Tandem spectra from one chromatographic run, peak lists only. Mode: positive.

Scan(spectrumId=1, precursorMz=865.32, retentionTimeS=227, peak_mz=[157.10, 354.89, 437.19, 438.20, 439.20, 439.27, 451.10, 451.25, 453.16, 453.24, 455.16, 468.98, 692.97, 761.25], rel_int=[6, 3, 100, 39, 5, 3, 6, 3, 11, 3, 3, 4, 3, 3])

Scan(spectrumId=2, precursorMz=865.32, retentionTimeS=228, peak_mz=[162.01, 196.13, 212.82, 269.06, 335.96, 400.19, 437.19, 437.26, 438.20, 439.19, 453.17, 454.17, 455.17, 748.20], rel_int=[8, 8, 10, 8, 7, 7, 100, 8, 41, 12, 100, 37, 10, 7])

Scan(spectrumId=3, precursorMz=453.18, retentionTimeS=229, peak_mz=[112.75, 134.08, 216.11, 224.63, 231.11, 293.09, 303.94, 391.18, 396.25, 423.64, 451.10, 451.26, 453.10, 453.17], rel_int=[8, 10, 8, 9, 8, 8, 8, 8, 8, 9, 58, 8, 24, 100])

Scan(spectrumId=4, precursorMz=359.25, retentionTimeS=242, peak_mz=[102.57, 115.97, 117.07, 189.09, 224.00, 237.11, 259.42, 261.82, 281.19, 284.39, 297.17, 315.08, 357.21, 359.24], rel_int=[6, 7, 8, 6, 6, 7, 8, 8, 7, 6, 7, 6, 9, 100])

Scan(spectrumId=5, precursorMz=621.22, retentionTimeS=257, peak_mz=[119.39, 140.04, 151.62, 285.12, 287.12, 287.16, 292.89, 319.79, 321.10, 321.18, 322.10, 323.10, 325.09, 602.61], rel_int=[2, 3, 2, 16, 4, 4, 3, 3, 100, 3, 16, 44, 7, 3])

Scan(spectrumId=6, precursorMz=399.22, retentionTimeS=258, peak_mz=[62.84, 119.01, 135.13, 149.05, 243.10, 285.12, 287.12, 321.10, 322.10, 323.10, 324.10, 341.13, 367.11, 370.14], rel_int=[9, 10, 11, 9, 10, 25, 19, 100, 14, 40, 9, 10, 12, 9])

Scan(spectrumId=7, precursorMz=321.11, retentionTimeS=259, peak_mz=[135.09, 198.01, 209.13, 264.63, 265.12, 283.11, 285.12, 286.13, 287.12, 287.26, 306.15, 321.10, 321.16, 321.20], rel_int=[2, 2, 2, 2, 4, 2, 65, 8, 15, 2, 2, 100, 2, 3])

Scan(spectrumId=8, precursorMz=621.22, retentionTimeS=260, peak_mz=[285.12, 286.12, 287.12, 321.10, 322.10, 323.10, 324.10, 325.10, 326.10], rel_int=[16, 4, 4, 100, 16, 53, 12, 6, 3])

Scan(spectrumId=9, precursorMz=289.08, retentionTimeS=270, peak_mz=[80.58, 146.12, 173.09, 227.11, 231.12, 234.94, 250.61, 253.10, 254.10, 255.09, 268.14, 289.07, 289.18, 289.28], rel_int=[8, 10, 8, 9, 15, 8, 8, 100, 17, 37, 8, 60, 8, 8])

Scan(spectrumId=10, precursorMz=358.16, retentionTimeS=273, peak_mz=[137.05, 137.08, 170.04, 186.03, 186.07, 196.11, 214.12, 244.08, 260.07, 263.17, 279.19, 328.14, 356.09, 358.15], rel_int=[8, 4, 5, 20, 4, 5, 4, 8, 5, 4, 7, 5, 4, 100])

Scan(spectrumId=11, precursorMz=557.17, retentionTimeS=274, peak_mz=[155.01, 253.10, 254.10, 255.10, 256.10, 281.10, 287.14, 289.07, 289.17, 290.07, 291.07, 292.07, 293.07, 293.80], rel_int=[5, 44, 9, 40, 6, 5, 10, 100, 8, 22, 64, 9, 17, 5])

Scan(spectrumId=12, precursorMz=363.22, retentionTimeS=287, peak_mz=[117.07, 171.12, 205.12, 226.10, 235.07, 247.08, 265.05, 273.11, 275.89, 276.48, 321.16, 326.54, 361.23, 363.21], rel_int=[10, 9, 8, 7, 7, 9, 11, 8, 8, 10, 8, 9, 22, 100])

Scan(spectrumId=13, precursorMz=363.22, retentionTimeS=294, peak_mz=[130.18, 134.79, 204.68, 214.92, 266.07, 270.10, 288.14, 305.25, 324.14, 333.24, 341.13, 347.22, 363.15, 363.21], rel_int=[2, 2, 2, 2, 2, 2, 2, 2, 2, 2, 2, 2, 2, 100])

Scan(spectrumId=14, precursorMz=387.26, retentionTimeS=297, peak_mz=[95.60, 129.99, 169.13, 174.93, 177.09, 182.16, 202.01, 207.10, 263.18, 313.09, 320.57, 346.23, 381.10, 387.25], rel_int=[5, 4, 4, 4, 5, 4, 4, 8, 4, 4, 6, 4, 5, 100])

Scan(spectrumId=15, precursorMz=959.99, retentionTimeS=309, peak_mz=[108.06, 158.96, 233.09, 273.03, 337.18, 440.27, 558.85, 636.98, 695.71, 803.54, 844.81, 941.69, 956.46, 959.97], rel_int=[7, 5, 6, 6, 6, 7, 6, 11, 5, 5, 6, 6, 9, 100])

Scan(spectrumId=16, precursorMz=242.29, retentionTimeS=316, peak_mz=[97.10, 125.07, 140.15, 162.97, 167.07, 177.61, 183.06, 183.13, 187.85, 195.08, 200.00, 219.86, 223.07, 242.28], rel_int=[7, 9, 8, 8, 8, 11, 7, 9, 8, 7, 7, 8, 7, 100])

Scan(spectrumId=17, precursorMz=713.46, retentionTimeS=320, peak_mz=[135.12, 175.95, 179.02, 222.87, 225.22, 226.95, 231.10, 239.04, 447.21, 481.18, 612.27, 709.48, 713.44, 713.51], rel_int=[11, 10, 10, 9, 8, 11, 10, 8, 9, 9, 8, 8, 100, 11])

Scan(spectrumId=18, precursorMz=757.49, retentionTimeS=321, peak_mz=[167.11, 209.27, 301.18, 376.23, 444.12, 483.98, 499.26, 509.05, 511.07, 625.90, 672.75, 698.82, 731.99, 757.47], rel_int=[7, 9, 12, 8, 7, 6, 5, 6, 6, 5, 5, 7, 6, 100])

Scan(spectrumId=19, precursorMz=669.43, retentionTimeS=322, peak_mz=[293.21, 303.94, 309.17, 327.18, 375.19, 387.07, 397.22, 402.23, 410.18, 413.20, 558.42, 569.00, 669.35, 669.42], rel_int=[18, 6, 6, 7, 6, 6, 8, 6, 5, 6, 6, 7, 6, 100])

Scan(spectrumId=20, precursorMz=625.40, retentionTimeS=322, peak_mz=[135.38, 210.96, 294.20, 335.15, 358.20, 371.17, 372.17, 441.22, 472.19, 481.84, 497.48, 519.13, 568.12, 625.39], rel_int=[8, 8, 9, 8, 8, 14, 13, 7, 8, 10, 10, 8, 7, 100])

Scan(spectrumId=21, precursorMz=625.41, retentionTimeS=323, peak_mz=[107.97, 201.11, 218.09, 255.16, 284.91, 361.24, 371.16, 372.17, 514.75, 566.49, 580.97, 598.51, 617.13, 625.39], rel_int=[5, 5, 5, 4, 4, 4, 6, 4, 6, 6, 5, 5, 5, 100])

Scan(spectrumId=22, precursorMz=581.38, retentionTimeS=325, peak_mz=[126.17, 243.11, 258.99, 305.21, 422.22, 448.10, 470.25, 489.71, 498.79, 519.20, 559.88, 579.28, 581.37, 581.48], rel_int=[6, 6, 6, 6, 5, 8, 7, 11, 6, 6, 6, 7, 100, 6])

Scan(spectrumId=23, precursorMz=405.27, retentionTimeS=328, peak_mz=[220.93, 226.95, 281.14, 287.16, 294.25, 327.18, 356.88, 361.44, 366.86, 378.86, 380.91, 403.24, 403.33, 405.26], rel_int=[7, 8, 8, 7, 8, 7, 7, 8, 7, 10, 9, 9, 8, 100])

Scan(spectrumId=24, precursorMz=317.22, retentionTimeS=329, peak_mz=[85.86, 109.10, 136.12, 143.06, 211.17, 238.34, 248.08, 251.10, 265.09, 275.96, 290.46, 300.11, 315.22, 317.21], rel_int=[6, 8, 6, 6, 6, 5, 7, 7, 8, 6, 7, 7, 16, 100])

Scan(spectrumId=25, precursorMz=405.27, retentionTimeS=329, peak_mz=[109.07, 133.06, 165.46, 247.10, 294.14, 311.89, 354.80, 375.23, 384.56, 402.23, 403.26, 403.28, 405.16, 405.26], rel_int=[7, 6, 8, 7, 7, 7, 6, 6, 6, 6, 7, 10, 13, 100])

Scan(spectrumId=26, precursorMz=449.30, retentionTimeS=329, peak_mz=[167.06, 170.09, 239.88, 264.94, 273.14, 318.18, 319.18, 376.44, 389.05, 396.56, 403.89, 421.25, 430.87, 449.29], rel_int=[8, 7, 6, 7, 5, 5, 6, 8, 6, 6, 6, 9, 8, 100])

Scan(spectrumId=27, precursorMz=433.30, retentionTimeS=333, peak_mz=[141.03, 159.11, 173.00, 213.07, 238.15, 241.13, 272.99, 299.16, 299.91, 323.10, 343.19, 431.17, 431.27, 433.29], rel_int=[7, 8, 9, 8, 8, 8, 8, 7, 8, 8, 9, 8, 12, 100])

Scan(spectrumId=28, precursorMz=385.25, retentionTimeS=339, peak_mz=[113.53, 146.91, 173.21, 203.07, 209.16, 224.08, 298.06, 305.17, 321.21, 324.18, 348.23, 356.80, 368.24, 385.23], rel_int=[9, 8, 9, 9, 9, 9, 10, 9, 12, 8, 8, 10, 8, 100])

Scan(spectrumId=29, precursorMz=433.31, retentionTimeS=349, peak_mz=[226.95, 257.03, 318.21, 321.24, 327.22, 332.09, 364.01, 376.25, 409.19, 414.26, 431.40, 433.15, 433.23, 433.29], rel_int=[12, 8, 8, 9, 9, 7, 7, 8, 7, 9, 7, 10, 9, 100])

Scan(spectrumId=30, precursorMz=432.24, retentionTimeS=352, peak_mz=[145.10, 188.12, 203.12, 219.14, 226.95, 240.90, 318.67, 323.27, 339.16, 354.24, 413.09, 414.27, 416.32, 432.23], rel_int=[5, 5, 5, 6, 9, 5, 5, 6, 5, 5, 5, 6, 5, 100])

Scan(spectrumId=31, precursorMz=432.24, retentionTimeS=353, peak_mz=[127.11, 220.10, 226.95, 278.90, 303.38, 319.20, 328.23, 352.64, 361.17, 379.78, 430.21, 430.39, 432.15, 432.23], rel_int=[5, 6, 6, 5, 6, 5, 5, 6, 5, 4, 4, 5, 4, 100])

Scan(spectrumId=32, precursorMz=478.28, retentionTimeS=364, peak_mz=[135.08, 173.13, 180.11, 193.07, 199.12, 271.14, 382.24, 398.98, 401.90, 442.75, 457.20, 464.77, 478.27, 478.40], rel_int=[3, 4, 4, 4, 4, 4, 4, 4, 4, 4, 4, 3, 100, 5])

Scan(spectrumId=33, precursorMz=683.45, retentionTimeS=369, peak_mz=[113.39, 173.06, 199.09, 263.12, 339.19, 358.47, 384.16, 434.05, 507.80, 521.37, 527.22, 640.76, 680.35, 683.43], rel_int=[11, 8, 9, 8, 8, 10, 8, 8, 7, 8, 11, 9, 8, 100])

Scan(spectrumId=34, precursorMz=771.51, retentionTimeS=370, peak_mz=[120.00, 195.00, 206.21, 226.95, 232.42, 353.91, 370.20, 376.06, 430.92, 479.15, 511.06, 674.04, 771.39, 771.48], rel_int=[6, 6, 7, 6, 7, 6, 6, 6, 6, 6, 6, 6, 7, 100])

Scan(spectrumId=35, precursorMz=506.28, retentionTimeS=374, peak_mz=[63.69, 133.07, 138.09, 164.82, 177.07, 190.08, 192.10, 314.21, 359.12, 373.21, 392.29, 454.11, 506.26, 506.34], rel_int=[7, 7, 7, 10, 7, 8, 20, 7, 7, 6, 6, 8, 100, 11])

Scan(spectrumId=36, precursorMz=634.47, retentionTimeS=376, peak_mz=[121.07, 167.07, 244.13, 250.03, 314.24, 319.23, 342.20, 346.27, 362.93, 541.98, 618.42, 631.54, 632.25, 634.44], rel_int=[46, 46, 41, 43, 47, 100, 40, 46, 42, 50, 42, 51, 42, 96])

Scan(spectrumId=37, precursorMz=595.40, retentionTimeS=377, peak_mz=[164.94, 170.09, 171.07, 201.07, 309.15, 320.02, 325.21, 364.28, 455.76, 535.98, 537.28, 593.36, 595.20, 595.38], rel_int=[2, 3, 3, 3, 3, 3, 2, 3, 2, 3, 2, 2, 2, 100])

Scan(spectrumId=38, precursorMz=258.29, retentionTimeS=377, peak_mz=[122.07, 127.02, 129.53, 158.93, 178.13, 178.98, 182.06, 189.17, 195.00, 217.03, 219.08, 256.26, 256.30, 258.28], rel_int=[8, 7, 9, 7, 7, 7, 8, 9, 7, 7, 7, 7, 6, 100])

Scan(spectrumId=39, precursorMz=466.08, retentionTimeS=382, peak_mz=[93.51, 134.10, 135.10, 181.00, 209.00, 219.10, 220.10, 237.00, 244.97, 246.97, 365.11, 463.30, 464.30, 466.32], rel_int=[9, 8, 10, 8, 9, 15, 10, 8, 24, 9, 8, 100, 62, 8])

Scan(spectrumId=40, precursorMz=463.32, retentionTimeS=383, peak_mz=[134.10, 144.03, 207.00, 208.99, 219.10, 220.09, 242.97, 244.97, 247.97, 317.01, 333.78, 334.83, 337.16, 463.30], rel_int=[9, 4, 4, 8, 13, 4, 7, 8, 4, 5, 4, 4, 4, 100])

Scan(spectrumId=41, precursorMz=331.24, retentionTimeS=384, peak_mz=[64.42, 105.41, 158.96, 185.13, 221.23, 226.06, 247.92, 264.23, 275.21, 279.63, 291.93, 329.20, 329.24, 331.22], rel_int=[5, 6, 6, 5, 6, 6, 5, 6, 6, 5, 6, 5, 6, 100])

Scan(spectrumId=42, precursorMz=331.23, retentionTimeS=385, peak_mz=[77.97, 91.26, 128.61, 140.26, 214.92, 226.05, 241.24, 255.05, 283.16, 289.09, 308.86, 314.08, 315.09, 331.22], rel_int=[4, 3, 5, 4, 3, 3, 3, 6, 4, 4, 3, 8, 4, 100])

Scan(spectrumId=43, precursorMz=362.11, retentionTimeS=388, peak_mz=[143.05, 149.03, 159.10, 198.06, 226.05, 227.05, 229.08, 234.15, 247.63, 250.08, 254.04, 255.05, 360.27, 362.10], rel_int=[7, 6, 7, 10, 67, 19, 7, 21, 7, 6, 33, 10, 7, 100])

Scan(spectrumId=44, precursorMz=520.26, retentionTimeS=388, peak_mz=[114.27, 193.98, 306.37, 313.18, 319.23, 331.23, 332.90, 434.23, 443.48, 458.26, 498.52, 517.29, 517.35, 520.24], rel_int=[5, 6, 6, 6, 6, 6, 7, 6, 6, 6, 6, 6, 6, 100])

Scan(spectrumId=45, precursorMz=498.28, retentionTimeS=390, peak_mz=[147.04, 164.07, 165.06, 183.02, 201.03, 202.05, 262.06, 378.22, 466.23, 467.24, 468.23, 469.23, 496.28, 498.26], rel_int=[24, 16, 11, 25, 14, 11, 13, 16, 100, 56, 51, 13, 12, 13])

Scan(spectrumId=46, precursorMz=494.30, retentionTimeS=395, peak_mz=[150.09, 208.10, 216.10, 236.09, 250.10, 276.12, 277.12, 311.14, 386.22, 462.25, 476.28, 477.28, 492.27, 494.29], rel_int=[4, 4, 10, 6, 4, 100, 22, 6, 5, 8, 9, 4, 11, 97])

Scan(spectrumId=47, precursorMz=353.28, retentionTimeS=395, peak_mz=[53.34, 81.03, 106.30, 137.06, 162.92, 165.09, 194.11, 227.13, 229.04, 270.07, 278.62, 296.62, 340.10, 353.27], rel_int=[7, 6, 6, 7, 6, 7, 7, 6, 6, 7, 8, 7, 6, 100])

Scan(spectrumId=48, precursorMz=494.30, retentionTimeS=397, peak_mz=[150.09, 216.10, 232.10, 236.09, 251.11, 276.12, 277.13, 278.12, 434.26, 462.26, 476.27, 477.28, 492.27, 494.29], rel_int=[4, 10, 3, 4, 3, 94, 15, 3, 3, 6, 9, 6, 5, 100])

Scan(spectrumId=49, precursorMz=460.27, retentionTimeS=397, peak_mz=[148.10, 159.17, 179.01, 184.91, 202.04, 219.09, 240.97, 243.96, 255.96, 268.06, 398.87, 404.08, 441.32, 460.26], rel_int=[5, 5, 5, 6, 4, 5, 5, 5, 5, 4, 4, 5, 4, 100])

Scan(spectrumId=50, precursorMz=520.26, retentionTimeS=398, peak_mz=[175.07, 195.09, 250.24, 278.20, 351.15, 444.74, 449.20, 452.49, 492.69, 498.49, 517.37, 518.37, 520.24, 520.36], rel_int=[8, 8, 8, 9, 8, 9, 8, 8, 8, 10, 44, 32, 100, 12])

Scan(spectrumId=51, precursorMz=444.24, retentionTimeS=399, peak_mz=[149.06, 204.07, 212.12, 252.51, 323.11, 401.16, 409.24, 410.23, 412.12, 413.18, 423.87, 441.30, 442.30, 444.23], rel_int=[7, 7, 7, 8, 7, 7, 8, 10, 7, 6, 8, 11, 9, 100])

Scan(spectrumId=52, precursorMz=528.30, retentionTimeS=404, peak_mz=[102.56, 189.09, 254.10, 283.18, 307.16, 330.17, 331.22, 332.28, 385.03, 412.78, 438.83, 447.07, 465.15, 528.28], rel_int=[7, 8, 7, 7, 6, 6, 6, 7, 8, 6, 10, 6, 7, 100])

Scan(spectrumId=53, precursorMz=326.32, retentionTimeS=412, peak_mz=[60.33, 114.02, 133.10, 139.87, 156.14, 165.17, 170.15, 184.17, 196.21, 198.19, 286.30, 294.28, 295.28, 326.30], rel_int=[4, 4, 4, 4, 7, 4, 5, 6, 3, 4, 6, 100, 26, 18])

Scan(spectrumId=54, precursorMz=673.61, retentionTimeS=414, peak_mz=[115.05, 119.09, 154.11, 272.95, 345.24, 346.24, 348.29, 349.18, 349.29, 350.18, 353.06, 531.26, 583.79, 628.10], rel_int=[7, 5, 5, 5, 11, 8, 100, 11, 21, 6, 6, 5, 5, 5])

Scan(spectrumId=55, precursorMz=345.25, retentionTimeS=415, peak_mz=[137.10, 203.15, 208.62, 212.09, 235.17, 264.13, 277.19, 278.88, 297.10, 299.24, 311.85, 343.13, 345.17, 345.24], rel_int=[19, 17, 17, 21, 17, 20, 21, 20, 18, 18, 21, 32, 27, 100])

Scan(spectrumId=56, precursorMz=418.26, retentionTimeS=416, peak_mz=[136.93, 139.00, 149.02, 225.24, 273.15, 321.24, 333.53, 368.91, 371.25, 373.31, 386.26, 399.84, 416.75, 418.25], rel_int=[5, 4, 4, 5, 6, 5, 5, 5, 5, 5, 4, 4, 5, 100])

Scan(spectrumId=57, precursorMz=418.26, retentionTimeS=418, peak_mz=[150.03, 167.07, 204.09, 224.12, 247.18, 255.13, 315.44, 339.23, 353.23, 365.24, 379.91, 386.18, 396.64, 418.25], rel_int=[5, 5, 5, 5, 5, 7, 5, 5, 7, 5, 5, 6, 7, 100])

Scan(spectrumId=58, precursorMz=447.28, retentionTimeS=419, peak_mz=[139.15, 140.20, 149.06, 153.06, 166.89, 241.13, 332.09, 346.18, 409.53, 412.08, 423.26, 423.60, 433.24, 447.27], rel_int=[7, 7, 8, 7, 7, 7, 8, 7, 8, 7, 7, 7, 13, 100])

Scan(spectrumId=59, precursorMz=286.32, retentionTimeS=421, peak_mz=[125.10, 167.08, 174.27, 178.17, 220.93, 242.07, 248.57, 249.22, 253.09, 267.23, 279.69, 284.33, 284.67, 286.31], rel_int=[4, 4, 6, 5, 7, 4, 4, 5, 5, 4, 5, 22, 5, 100])

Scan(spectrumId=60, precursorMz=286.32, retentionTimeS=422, peak_mz=[83.99, 121.10, 125.90, 167.59, 169.08, 207.28, 213.07, 262.65, 264.64, 267.26, 274.65, 284.29, 284.33, 286.31], rel_int=[6, 5, 5, 7, 6, 6, 6, 6, 6, 9, 8, 9, 15, 100])

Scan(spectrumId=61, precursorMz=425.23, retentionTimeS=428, peak_mz=[140.92, 160.57, 203.92, 254.07, 301.18, 311.26, 325.07, 355.21, 355.63, 360.80, 366.19, 388.26, 422.23, 425.21], rel_int=[10, 8, 9, 9, 7, 9, 9, 8, 9, 9, 20, 8, 8, 100])

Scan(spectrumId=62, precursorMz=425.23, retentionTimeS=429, peak_mz=[103.05, 249.91, 288.92, 311.26, 317.17, 331.21, 339.26, 365.19, 367.26, 406.76, 410.27, 419.18, 425.16, 425.21], rel_int=[6, 6, 11, 8, 6, 7, 6, 6, 8, 7, 6, 7, 6, 100])

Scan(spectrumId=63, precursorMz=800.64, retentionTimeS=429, peak_mz=[135.12, 170.05, 184.07, 185.08, 236.04, 374.10, 435.83, 447.08, 594.88, 654.38, 665.73, 717.76, 785.43, 800.62], rel_int=[7, 6, 100, 22, 8, 7, 7, 7, 7, 7, 6, 7, 8, 34])

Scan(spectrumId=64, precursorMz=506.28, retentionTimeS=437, peak_mz=[162.94, 164.11, 164.13, 175.12, 179.13, 192.10, 222.13, 374.31, 392.31, 393.31, 398.28, 426.26, 506.26, 506.54], rel_int=[7, 7, 7, 7, 7, 12, 8, 7, 19, 10, 8, 11, 100, 9])

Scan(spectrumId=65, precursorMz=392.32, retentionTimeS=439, peak_mz=[178.12, 220.16, 221.17, 222.18, 236.16, 250.18, 250.21, 251.18, 264.19, 290.21, 374.30, 375.30, 389.26, 392.31], rel_int=[12, 16, 22, 17, 20, 43, 14, 11, 11, 11, 25, 14, 12, 100])

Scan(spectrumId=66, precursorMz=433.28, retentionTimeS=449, peak_mz=[99.08, 109.11, 157.10, 170.52, 179.18, 221.03, 226.95, 227.95, 380.04, 413.28, 414.31, 431.31, 433.27, 433.35], rel_int=[4, 4, 6, 5, 4, 5, 10, 6, 5, 6, 5, 6, 100, 4])

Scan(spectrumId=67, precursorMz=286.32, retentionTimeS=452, peak_mz=[72.66, 177.10, 183.48, 213.14, 219.10, 220.94, 228.63, 242.66, 243.63, 245.63, 263.65, 284.29, 284.33, 286.31], rel_int=[5, 7, 6, 5, 4, 6, 4, 6, 6, 7, 6, 12, 5, 100])

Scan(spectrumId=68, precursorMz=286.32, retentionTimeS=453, peak_mz=[108.21, 155.18, 211.09, 220.93, 243.18, 244.27, 252.13, 254.61, 260.08, 267.10, 267.14, 284.30, 284.33, 286.31], rel_int=[5, 4, 4, 9, 5, 5, 5, 4, 5, 4, 4, 7, 8, 100])

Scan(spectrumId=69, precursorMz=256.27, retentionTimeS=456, peak_mz=[88.37, 89.90, 145.09, 151.15, 186.19, 188.49, 200.86, 208.18, 231.06, 235.15, 251.65, 256.22, 256.26, 256.64], rel_int=[2, 2, 2, 2, 2, 2, 2, 2, 2, 2, 2, 2, 100, 2])

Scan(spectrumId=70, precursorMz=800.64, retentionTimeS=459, peak_mz=[93.53, 184.07, 185.08, 187.08, 217.11, 264.13, 266.76, 294.95, 325.27, 363.92, 398.86, 461.27, 522.35, 800.61], rel_int=[5, 100, 10, 5, 4, 4, 5, 5, 5, 5, 5, 5, 4, 27])

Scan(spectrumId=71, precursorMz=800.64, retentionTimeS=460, peak_mz=[45.32, 94.54, 125.00, 153.05, 179.96, 184.07, 185.07, 186.07, 226.95, 300.91, 490.14, 631.56, 682.27, 800.61], rel_int=[6, 7, 5, 6, 6, 100, 9, 6, 5, 5, 5, 10, 6, 49])

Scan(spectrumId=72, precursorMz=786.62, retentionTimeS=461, peak_mz=[73.65, 221.23, 279.29, 373.13, 455.35, 479.09, 521.83, 617.55, 622.92, 631.57, 631.65, 632.57, 633.57, 786.60], rel_int=[10, 7, 8, 8, 16, 8, 9, 14, 8, 100, 9, 36, 22, 97])

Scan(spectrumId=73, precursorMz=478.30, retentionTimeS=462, peak_mz=[78.37, 121.04, 149.09, 155.09, 164.07, 286.12, 367.24, 435.13, 443.79, 457.31, 476.27, 478.04, 478.25, 478.29], rel_int=[9, 7, 7, 8, 8, 8, 15, 8, 7, 8, 8, 10, 8, 100])

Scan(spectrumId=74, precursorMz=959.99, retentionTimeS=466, peak_mz=[226.95, 338.96, 489.99, 540.80, 599.34, 620.99, 627.27, 735.80, 756.53, 819.83, 902.47, 919.51, 923.53, 959.97], rel_int=[14, 7, 8, 7, 7, 7, 8, 8, 8, 7, 8, 8, 7, 100])

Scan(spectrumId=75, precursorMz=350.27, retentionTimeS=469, peak_mz=[112.03, 239.24, 240.51, 242.67, 295.19, 296.20, 306.91, 313.21, 313.27, 314.22, 326.51, 331.29, 335.29, 350.26], rel_int=[15, 15, 11, 10, 26, 14, 10, 10, 16, 14, 11, 17, 13, 100])

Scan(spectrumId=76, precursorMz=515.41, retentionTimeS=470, peak_mz=[57.37, 112.03, 185.23, 223.05, 231.14, 295.19, 313.21, 350.26, 350.76, 351.26, 359.26, 387.24, 415.24, 515.39], rel_int=[5, 5, 5, 16, 16, 6, 10, 100, 32, 11, 9, 5, 6, 38])

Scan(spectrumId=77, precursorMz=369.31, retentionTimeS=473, peak_mz=[81.09, 205.11, 252.98, 270.32, 306.10, 314.36, 330.60, 334.75, 350.26, 350.76, 351.26, 367.13, 367.23, 369.30], rel_int=[6, 6, 6, 6, 6, 6, 6, 7, 19, 12, 7, 6, 6, 100])

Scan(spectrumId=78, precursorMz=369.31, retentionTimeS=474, peak_mz=[133.06, 195.13, 241.15, 243.21, 258.28, 275.95, 292.93, 301.16, 309.21, 322.89, 350.26, 367.25, 369.30, 369.38], rel_int=[5, 4, 4, 4, 4, 4, 5, 4, 4, 4, 9, 4, 100, 4])

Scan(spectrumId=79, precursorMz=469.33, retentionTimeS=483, peak_mz=[94.73, 133.10, 147.98, 200.96, 220.93, 244.14, 357.18, 372.25, 429.22, 455.77, 466.53, 467.54, 467.79, 469.31], rel_int=[6, 5, 5, 5, 6, 6, 8, 6, 5, 7, 26, 14, 7, 100])

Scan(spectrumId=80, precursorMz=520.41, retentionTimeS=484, peak_mz=[59.80, 166.08, 178.08, 209.10, 222.11, 236.13, 278.17, 292.19, 306.20, 334.24, 348.25, 378.26, 502.38, 520.40], rel_int=[8, 10, 12, 11, 43, 12, 10, 10, 13, 10, 10, 20, 9, 100])

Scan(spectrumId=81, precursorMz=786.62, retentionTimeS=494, peak_mz=[53.79, 109.10, 121.10, 195.00, 253.25, 260.42, 353.31, 418.78, 617.55, 618.55, 631.56, 632.57, 633.57, 786.60], rel_int=[9, 8, 14, 14, 8, 10, 10, 9, 11, 8, 100, 47, 13, 78])

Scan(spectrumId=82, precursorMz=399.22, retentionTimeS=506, peak_mz=[135.12, 142.07, 169.01, 179.13, 354.32, 358.28, 362.69, 364.35, 365.36, 379.12, 386.18, 397.31, 399.21, 399.30], rel_int=[7, 6, 7, 7, 6, 6, 6, 6, 8, 8, 8, 29, 100, 7])

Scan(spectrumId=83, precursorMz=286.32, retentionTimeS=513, peak_mz=[97.85, 155.14, 181.03, 183.08, 220.94, 222.16, 226.66, 244.74, 245.88, 263.12, 284.29, 286.17, 286.31, 286.40], rel_int=[7, 6, 9, 9, 20, 7, 8, 9, 7, 8, 7, 7, 100, 10])

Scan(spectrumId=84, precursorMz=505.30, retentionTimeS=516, peak_mz=[49.57, 134.43, 192.94, 226.95, 248.58, 267.27, 300.23, 373.27, 422.14, 469.30, 502.42, 505.28, 505.35, 505.39], rel_int=[8, 8, 8, 8, 9, 8, 12, 10, 8, 13, 8, 100, 8, 8])

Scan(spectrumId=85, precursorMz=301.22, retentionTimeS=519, peak_mz=[66.35, 110.95, 141.97, 221.07, 222.94, 239.23, 240.24, 241.24, 257.25, 258.25, 275.27, 276.26, 276.29, 301.21], rel_int=[6, 6, 6, 6, 7, 6, 14, 6, 6, 41, 6, 10, 7, 100])

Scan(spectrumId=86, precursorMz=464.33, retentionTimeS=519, peak_mz=[126.09, 242.27, 271.16, 295.19, 351.29, 382.31, 384.32, 385.24, 397.29, 413.34, 428.23, 430.10, 464.31, 464.38], rel_int=[4, 5, 4, 4, 4, 17, 7, 4, 4, 4, 5, 4, 100, 5])

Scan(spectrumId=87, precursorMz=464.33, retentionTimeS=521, peak_mz=[117.07, 240.55, 313.15, 321.23, 360.31, 382.31, 383.31, 398.22, 421.31, 428.23, 432.75, 440.73, 443.20, 464.31], rel_int=[4, 4, 3, 4, 5, 9, 3, 3, 3, 3, 4, 3, 4, 100])

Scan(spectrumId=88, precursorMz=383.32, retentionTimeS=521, peak_mz=[156.83, 226.02, 283.78, 295.20, 301.21, 313.17, 313.20, 324.33, 331.22, 332.22, 343.23, 353.22, 359.20, 383.31], rel_int=[9, 7, 8, 23, 9, 8, 13, 8, 18, 9, 8, 8, 8, 100])

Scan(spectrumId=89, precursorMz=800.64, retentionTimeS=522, peak_mz=[80.37, 105.20, 133.26, 137.54, 170.06, 184.07, 185.08, 301.23, 464.31, 631.56, 632.56, 704.74, 798.52, 800.61], rel_int=[4, 4, 4, 4, 10, 100, 8, 4, 8, 6, 7, 4, 5, 46])

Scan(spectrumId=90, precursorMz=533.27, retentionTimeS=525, peak_mz=[129.06, 158.96, 178.12, 327.20, 444.25, 456.24, 467.30, 487.82, 490.23, 515.24, 516.26, 530.40, 531.39, 533.25], rel_int=[6, 8, 8, 7, 7, 6, 8, 7, 8, 37, 15, 7, 7, 100])

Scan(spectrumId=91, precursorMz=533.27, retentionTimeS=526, peak_mz=[476.22, 478.26, 493.26, 499.21, 500.22, 501.21, 505.26, 506.26, 515.24, 516.25, 530.37, 533.25, 533.39, 533.43], rel_int=[4, 5, 4, 4, 6, 4, 5, 4, 32, 10, 4, 100, 6, 5])

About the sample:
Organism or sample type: Cyanobacteria
MS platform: maXis
Preparation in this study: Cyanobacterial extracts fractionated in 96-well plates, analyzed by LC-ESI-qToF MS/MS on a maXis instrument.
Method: LC-ESI-qToF MS/MS, maXis
Project: Cyanobacteria
